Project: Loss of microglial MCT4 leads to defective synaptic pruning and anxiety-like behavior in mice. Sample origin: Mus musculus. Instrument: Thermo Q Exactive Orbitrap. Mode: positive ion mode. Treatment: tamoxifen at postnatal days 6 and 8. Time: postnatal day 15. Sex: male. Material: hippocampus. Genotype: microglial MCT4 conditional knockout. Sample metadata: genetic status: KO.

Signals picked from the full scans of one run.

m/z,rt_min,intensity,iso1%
129.091,0.13,3.7e4,-
131.979,0.13,3.7e4,-
122.097,0.13,2.9e4,-
135.946,0.13,2.7e4,-
366.865,0.13,1.0e5,-
181.015,0.13,3.9e4,-
303.884,0.13,3.6e4,-
299.913,0.13,3.4e4,-
195.099,0.13,3.2e4,-
200.991,0.13,3.1e4,-
275.960,0.13,3.0e4,-
161.974,0.13,3.0e4,-
117.935,0.13,2.9e4,-
133.975,0.14,8.2e4,-
94.521,0.14,3.7e4,-
111.081,0.14,3.6e4,-
208.944,0.14,3.1e4,-
110.017,0.14,1.5e5,-
94.547,0.14,3.6e4,-
150.014,0.14,2.7e4,-
401.875,0.15,3.2e4,-
113.036,0.16,5.7e4,-
141.953,0.16,5.6e4,-
246.862,0.16,3.8e4,-
157.029,0.16,3.4e4,-
300.921,0.16,3.3e4,-
98.961,0.16,3.2e4,-
125.038,0.16,2.9e4,-
129.066,0.16,2.8e4,-
168.990,0.16,2.8e4,-
133.975,0.16,8.2e4,-
119.957,0.16,4.1e4,-
316.915,0.16,3.1e4,-
209.154,0.16,3.0e4,-
141.979,0.16,2.8e4,-
372.882,0.17,3.4e4,-
125.982,0.17,3.3e4,-
72.009,0.17,2.8e4,-
140.982,0.17,2.7e4,-
197.117,0.17,2.6e4,-
110.016,0.18,1.6e5,-
182.977,0.18,1.2e5,-
188.458,0.18,4.9e4,-
196.040,0.18,4.3e4,-
181.029,0.18,3.9e4,-
167.006,0.18,3.8e4,-
195.099,0.18,3.6e4,-
197.154,0.18,3.6e4,-
153.033,0.18,3.5e4,-
127.982,0.18,3.3e4,-
142.967,0.18,3.0e4,-
93.016,0.18,3.6e4,-
112.510,0.18,3.4e4,-
140.002,0.18,3.2e4,-
327.881,0.19,4.2e4,-
168.010,0.19,3.9e4,-
100.513,0.19,3.5e4,-
122.097,0.19,3.5e4,-
350.893,0.19,3.2e4,-
133.979,0.19,2.6e4,-
190.988,0.19,2.4e4,-
109.065,0.20,3.6e4,-
133.927,0.20,2.8e4,-
125.038,0.20,3.8e4,-
183.138,0.21,3.3e4,-
113.960,0.21,1.4e5,-
444.807,0.22,4.7e4,-
223.963,0.22,4.5e4,-
214.918,0.22,3.6e4,-
169.009,0.22,3.4e4,-
117.935,0.22,3.2e4,-
170.961,0.22,2.9e4,-
144.066,0.22,2.6e4,-
190.980,0.22,2.6e4,-
141.965,0.22,4.0e4,-
97.534,0.22,3.1e4,-
247.965,0.23,3.0e4,-
111.081,0.23,2.8e4,-
153.033,0.23,2.8e4,-
210.933,0.23,3.6e4,-
136.076,0.23,3.1e4,-
131.082,0.23,3.0e4,-
234.170,0.23,3.0e4,-
208.944,0.23,3.0e4,-
211.169,0.23,2.7e4,-
106.029,0.24,4.7e4,-
318.887,0.24,3.6e4,-
339.861,0.24,3.5e4,-
145.990,0.24,3.4e4,-
199.133,0.24,3.4e4,-
151.076,0.24,3.1e4,-
98.071,0.24,3.0e4,-
72.045,0.25,4.2e4,-
110.009,0.25,3.8e4,-
133.927,0.25,2.9e4,-
110.026,0.26,4.8e4,-
100.030,0.27,3.3e4,-
153.128,0.27,3.0e4,-
89.002,0.27,3.9e4,-
112.956,0.27,3.8e4,-
143.963,0.27,3.4e4,-
235.960,0.27,3.1e4,-
141.979,0.27,3.0e4,-
110.016,0.28,1.5e5,-
102.030,0.28,9.3e4,-
212.001,0.28,4.1e4,-
272.919,0.28,3.9e4,-
144.024,0.28,3.8e4,-
329.918,0.28,3.8e4,-
124.059,0.28,3.7e4,-
131.969,0.28,3.6e4,-
327.881,0.28,3.5e4,-
86.006,0.28,2.8e4,-
158.081,0.28,2.7e4,-
269.247,0.28,2.7e4,-
94.521,0.29,3.7e4,-
169.998,0.29,5.8e4,-
135.970,0.29,4.9e4,-
155.001,0.29,4.0e4,-
316.915,0.29,3.8e4,-
372.882,0.29,3.3e4,-
181.029,0.29,3.2e4,-
117.935,0.29,3.2e4,-
299.913,0.29,3.0e4,-
128.971,0.29,2.9e4,-
275.960,0.29,2.8e4,-
141.964,0.30,4.1e4,-
185.154,0.30,2.8e4,-
161.974,0.30,2.6e4,-
391.284,0.30,3.4e4,-
124.087,0.30,2.8e4,-
151.112,0.30,2.4e4,-
129.959,0.31,3.5e4,-
112.520,0.31,4.3e4,-
110.017,0.32,1.3e5,-
182.979,0.32,1.1e5,-
133.975,0.32,9.9e4,-
113.036,0.32,5.0e4,-
138.991,0.32,4.1e4,-
153.033,0.32,4.1e4,-
234.927,0.32,3.7e4,-
130.492,0.32,3.5e4,-
98.060,0.32,3.1e4,-
139.999,0.32,2.8e4,-
303.884,0.32,2.8e4,-
140.982,0.32,2.7e4,-
224.996,0.32,2.7e4,-
113.960,0.33,1.1e5,-
141.965,0.33,3.8e4,-
195.099,0.33,3.7e4,-
106.992,0.33,3.4e4,-
190.988,0.33,3.1e4,-
208.944,0.33,2.6e4,-
172.953,0.34,2.7e4,-
110.016,0.34,1.6e5,-
127.112,0.34,3.7e4,-
111.055,0.34,3.5e4,-
214.918,0.34,3.4e4,-
444.808,0.34,2.8e4,-
88.953,0.35,3.3e4,-
141.953,0.35,5.4e4,-
131.969,0.35,4.1e4,-
132.066,0.35,3.9e4,-
104.532,0.35,3.6e4,-
157.029,0.35,3.5e4,-
123.965,0.35,3.4e4,-
91.529,0.35,2.7e4,-
234.170,0.35,2.6e4,-
131.082,0.35,2.4e4,-
154.984,0.36,1.4e5,-
182.977,0.36,1.1e5,-
133.975,0.36,8.4e4,-
111.023,0.36,7.0e4,-
153.128,0.36,3.6e4,-
167.006,0.36,3.5e4,-
159.102,0.36,3.3e4,-
169.009,0.36,2.6e4,-
143.107,0.37,4.0e4,-
190.979,0.37,3.1e4,-
189.980,0.37,2.8e4,-
131.980,0.38,4.0e4,-
211.169,0.38,3.7e4,-
86.007,0.38,3.5e4,-
112.956,0.38,3.4e4,-
143.963,0.38,3.1e4,-
181.029,0.38,3.0e4,-
121.027,0.38,2.8e4,-
225.132,0.38,2.4e4,-
102.038,0.38,9.4e4,-
139.999,0.38,2.4e4,-
124.059,0.39,4.2e4,-
151.983,0.39,3.4e4,-
225.996,0.39,3.1e4,-
235.960,0.39,2.9e4,-
137.060,0.39,2.6e4,-
88.525,0.39,5.2e4,-
211.132,0.39,3.8e4,-
185.154,0.39,2.9e4,-
200.991,0.39,2.6e4,-
110.016,0.40,1.6e5,-
154.984,0.40,1.4e5,-
97.040,0.40,5.1e4,-
246.862,0.40,4.5e4,-
145.990,0.40,3.2e4,-
171.138,0.40,2.8e4,-
272.919,0.40,2.7e4,-
170.961,0.40,2.5e4,-
173.079,0.40,4.2e4,-
125.003,0.40,3.1e4,-
72.045,0.40,3.1e4,-
68.993,0.41,3.3e5,-
141.965,0.41,3.9e4,-
297.243,0.41,2.0e4,-
112.510,0.42,3.9e4,-
72.009,0.42,3.9e4,-
119.026,0.42,3.3e4,-
100.529,0.42,2.7e4,-
195.099,0.42,2.7e4,-
93.016,0.42,3.7e4,-
124.087,0.42,2.9e4,-
127.972,0.42,2.4e4,-
130.492,0.43,3.6e4,-
77.999,0.43,6.0e5,-
100.033,0.43,1.8e5,-
110.017,0.44,1.4e5,-
133.927,0.44,3.6e4,-
85.029,0.44,3.6e4,-
227.128,0.44,3.4e4,-
189.980,0.44,3.2e4,-
150.015,0.44,2.9e4,-
190.988,0.44,2.5e4,-
174.977,0.44,2.4e4,-
113.961,0.44,1.2e5,-
141.965,0.44,4.1e4,-
110.027,0.44,3.8e4,-
140.982,0.44,2.7e4,-
115.029,0.45,4.2e4,-
199.001,0.45,3.2e4,-
94.521,0.45,2.9e4,-
191.935,0.45,2.8e4,-
104.107,0.45,2.8e4,-
125.973,0.45,2.5e4,-
157.123,0.46,3.4e4,-
183.982,0.46,4.3e4,-
170.961,0.46,2.8e4,-
121.101,0.47,4.4e4,-
199.133,0.47,3.6e4,-
151.076,0.47,3.2e4,-
123.049,0.47,9.4e4,-
86.007,0.47,3.3e4,-
143.963,0.48,3.2e4,-
78.500,0.48,3.1e4,-
371.037,0.48,2.9e4,-
154.984,0.48,1.3e5,-
113.036,0.48,5.5e4,-
112.519,0.48,4.8e4,-
139.999,0.48,3.6e4,-
391.284,0.48,3.3e4,-
104.532,0.48,3.1e4,-
106.963,0.48,2.2e4,-
182.996,0.49,5.3e4,-
210.933,0.49,3.8e4,-
144.066,0.49,3.2e4,-
124.051,0.49,2.7e4,-
131.979,0.50,4.7e4,-
260.924,0.50,4.6e4,-
100.513,0.50,4.3e4,-
190.979,0.50,3.5e4,-
145.990,0.50,3.4e4,-
72.045,0.50,3.3e4,-
350.893,0.50,2.5e4,-
138.986,0.50,4.6e4,-
136.076,0.50,3.6e4,-
131.082,0.50,3.5e4,-
169.998,0.50,3.3e4,-
195.099,0.50,3.2e4,-
249.970,0.50,3.1e4,-
94.521,0.51,4.0e4,-
272.919,0.51,3.3e4,-
110.009,0.51,3.1e4,-
123.044,0.51,2.6e4,-
154.985,0.51,1.3e5,-
141.953,0.51,5.9e4,-
220.891,0.51,4.3e4,-
106.029,0.51,4.0e4,-
183.138,0.51,3.8e4,-
323.888,0.51,3.7e4,-
92.024,0.51,2.6e4,-
286.855,0.52,4.3e4,-
141.965,0.52,4.1e4,-
112.956,0.52,3.7e4,-
168.010,0.52,3.4e4,-
325.921,0.52,3.0e4,-
77.001,0.52,4.5e4,-
318.887,0.53,3.8e4,-
151.983,0.53,3.7e4,-
127.112,0.53,3.6e4,-
140.952,0.53,3.6e4,-
214.918,0.53,3.3e4,-
273.955,0.53,3.0e4,-
125.003,0.53,2.8e4,-
150.015,0.53,3.1e4,-
129.052,0.53,3.1e4,-
135.946,0.53,2.8e4,-
110.025,0.54,1.3e5,-
110.026,0.54,7.7e4,-
123.117,0.54,4.0e4,-
169.009,0.54,3.4e4,-
122.097,0.54,3.3e4,-
111.081,0.54,3.2e4,-
200.991,0.54,3.0e4,-
123.049,0.55,1.0e5,-
78.501,0.55,3.5e4,-
235.960,0.55,3.4e4,-
391.284,0.55,3.1e4,-
153.128,0.55,3.0e4,-
203.223,0.55,4.7e5,-
110.024,0.55,1.8e5,-
154.997,0.55,1.7e5,-
110.017,0.55,1.5e5,-
133.975,0.55,1.2e5,-
90.529,0.55,8.9e4,-
182.979,0.55,8.5e4,-
101.509,0.55,6.8e4,-
141.965,0.55,5.1e4,-
127.972,0.55,4.6e4,-
166.991,0.55,4.5e4,-
185.154,0.55,4.1e4,-
236.957,0.55,4.0e4,-
327.881,0.55,4.0e4,-
163.965,0.55,3.8e4,-
119.086,0.55,3.7e4,-
93.016,0.55,3.5e4,-
299.913,0.55,3.4e4,-
444.807,0.55,3.3e4,-
173.079,0.55,3.0e4,-
68.994,0.56,3.9e5,-
181.988,0.56,3.2e5,-
112.967,0.56,3.0e5,-
110.016,0.56,1.7e5,-
183.986,0.56,1.6e5,-
154.984,0.56,1.5e5,-
89.008,0.56,1.1e5,-
130.978,0.56,8.2e4,-
188.458,0.56,4.6e4,-
288.891,0.56,4.2e4,-
269.921,0.56,3.8e4,-
359.819,0.56,3.7e4,-
339.861,0.56,3.6e4,-
316.915,0.56,3.6e4,-
264.873,0.56,3.3e4,-
133.927,0.56,3.3e4,-
181.029,0.56,3.1e4,-
208.087,0.56,2.4e5,-
65.073,0.56,1.3e5,-
160.181,0.56,6.9e4,-
259.894,0.56,3.2e4,-
112.112,0.57,1.7e5,-
210.085,0.57,1.3e5,-
240.032,0.57,3.6e4,-
141.994,0.58,1.4e5,-
113.017,0.58,1.3e5,-
90.007,0.58,1.2e5,-
90.005,0.58,8.5e4,-
143.959,0.58,8.1e4,-
141.953,0.58,6.6e4,-
202.228,0.58,6.2e4,-
181.015,0.58,5.8e4,-
170.961,0.58,5.7e4,-
74.032,0.58,5.5e5,-
242.000,0.58,5.2e5,-
91.543,0.58,5.1e5,-
157.989,0.58,5.1e5,-
203.007,0.58,4.2e5,-
142.052,0.58,3.5e5,-
103.050,0.58,3.3e5,-
114.559,0.58,3.3e5,-
273.949,0.58,2.8e5,-
149.598,0.58,2.8e5,-
105.003,0.58,2.3e5,-
179.991,0.58,2.1e5,-
90.507,0.58,2.0e5,-
134.973,0.58,2.0e5,-
91.006,0.58,1.9e5,-
71.530,0.58,1.8e5,-
162.968,0.58,1.7e5,-
272.942,0.58,1.6e5,-
144.957,0.58,1.6e5,-
165.051,0.58,1.5e5,-
257.977,0.58,1.5e5,-
182.977,0.58,1.3e5,-
133.975,0.58,1.2e5,-
180.062,0.58,1.2e5,-
215.994,0.58,1.1e5,-
298.963,0.58,9.5e4,-
161.970,0.58,9.2e4,-
282.899,0.58,9.1e4,-
139.035,0.58,9.0e4,-
155.502,0.58,7.4e4,-
225.996,0.58,6.5e4,-
